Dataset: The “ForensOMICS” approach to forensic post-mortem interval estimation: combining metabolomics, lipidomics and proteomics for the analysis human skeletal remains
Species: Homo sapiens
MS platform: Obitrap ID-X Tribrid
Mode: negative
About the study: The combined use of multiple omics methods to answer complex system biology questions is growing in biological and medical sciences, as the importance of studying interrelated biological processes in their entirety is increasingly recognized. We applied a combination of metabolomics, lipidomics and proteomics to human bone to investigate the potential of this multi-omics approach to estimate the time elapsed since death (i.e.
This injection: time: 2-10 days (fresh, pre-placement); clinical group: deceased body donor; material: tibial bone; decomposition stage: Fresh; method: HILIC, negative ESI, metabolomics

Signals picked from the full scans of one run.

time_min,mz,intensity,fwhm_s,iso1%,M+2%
7.13,774.484,1.1e5,8,-,-
7.13,708.524,1.1e5,6,40,19
7.13,527.287,9.7e4,9,-,-
7.13,819.632,8.3e4,6,43,-
7.13,511.324,7.0e4,3,-,-
7.13,833.648,6.8e4,5,58,-
7.13,519.388,6.6e4,25,-,-
7.13,759.521,6.5e4,7,43,30
7.13,695.499,5.4e4,4,-,-
7.13,452.860,5.4e4,9,-,-
7.13,526.866,5.3e4,5,-,-
7.13,505.349,5.3e4,4,-,-
7.13,375.255,5.3e4,6,-,-
7.13,904.614,5.0e4,5,83,-
7.13,520.849,5.0e4,12,-,-
7.13,719.566,4.9e4,4,-,-
7.13,699.474,4.9e4,5,-,-
7.13,840.563,4.8e4,8,-,-
7.13,1096.695,4.7e4,5,-,-
7.13,831.632,4.6e4,8,45,-
7.13,1005.717,4.6e4,5,-,-
7.13,687.430,4.6e4,16,-,-
7.13,451.268,4.5e4,8,-,-
7.13,409.242,4.4e4,6,-,-
7.13,472.238,4.4e4,6,-,-
7.13,598.391,4.4e4,3,-,-
7.13,494.150,4.2e4,26,-,-
7.13,719.366,4.1e4,6,-,-
7.13,992.743,4.1e4,3,53,-
7.13,967.687,4.0e4,3,-,-
7.13,963.705,4.0e4,4,-,-
7.13,477.155,3.9e4,6,-,-
7.13,954.649,3.9e4,12,76,-
7.13,420.905,3.8e4,6,-,-
7.13,700.444,3.7e4,14,-,-
7.13,791.405,3.6e4,8,-,-
7.13,787.595,3.6e4,8,-,-
7.13,745.613,3.6e4,3,-,-
7.13,645.524,3.5e4,6,-,-
7.13,611.381,3.4e4,10,-,-
7.13,961.693,3.4e4,9,-,-
7.13,359.261,3.3e4,6,-,-
7.13,979.696,3.3e4,3,-,-
7.13,523.235,3.2e4,7,-,-
7.13,488.892,3.1e4,10,-,-
7.13,866.589,3.0e4,6,-,-
7.13,859.576,3.0e4,8,-,-
7.14,746.575,1.1e5,4,-,-
7.14,508.874,8.5e4,14,-,-
7.14,576.861,7.8e4,15,-,-
7.14,390.890,6.7e4,10,-,-
7.14,644.848,6.6e4,12,-,-
7.14,736.547,5.2e4,6,52,-
7.14,708.824,4.7e4,8,-,-
7.14,571.335,4.5e4,8,-,-
7.14,791.596,4.3e4,7,47,-
7.14,790.402,4.2e4,8,-,-
7.14,718.363,3.6e4,12,-,-
7.14,935.677,3.5e4,5,-,-
7.14,376.902,3.3e4,25,-,-
7.14,662.839,3.3e4,9,-,-
7.14,610.825,3.3e4,6,-,-
7.14,475.155,3.0e4,5,-,-
7.15,588.895,1.4e5,14,18,-
7.15,626.534,1.1e5,5,41,-
7.15,650.865,1.1e5,15,-,-
7.15,616.504,7.4e4,5,-,-
7.15,578.866,6.7e4,32,-,-
7.15,656.882,6.5e4,16,-,-
7.15,458.877,6.0e4,7,-,-
7.15,646.854,5.9e4,12,-,-
7.15,536.197,5.8e4,17,43,-
7.15,588.835,5.2e4,12,-,-
7.15,556.878,4.1e4,8,-,-
7.15,643.524,3.9e4,6,-,-
7.15,495.360,3.8e4,9,-,-
7.15,814.562,3.4e4,4,-,-
7.15,632.498,3.2e4,5,-,-
7.15,468.895,3.2e4,13,-,-
7.15,476.156,3.0e4,5,-,-
7.16,878.599,7.4e4,4,52,-
7.16,377.248,4.5e4,6,-,-
7.16,489.342,3.1e4,12,-,-
7.16,444.889,3.1e4,18,-,-
7.17,570.337,1.3e5,8,-,-
7.17,590.490,1.1e5,4,40,46
7.17,442.892,8.6e4,32,-,-
7.17,588.474,8.5e4,5,25,-
7.17,795.592,7.2e4,8,-,-
7.17,411.268,7.1e4,8,25,-
7.17,404.289,6.4e4,8,-,-
7.17,599.327,5.9e4,11,-,-
7.17,384.873,5.5e4,13,-,-
7.17,754.547,5.2e4,8,-,-
7.17,822.610,4.6e4,9,82,-
7.17,491.315,4.4e4,45,-,-
7.17,832.449,3.8e4,6,-,-
7.17,844.631,3.7e4,7,-,-
7.17,498.304,3.7e4,2,-,-
7.17,625.448,3.2e4,8,-,-
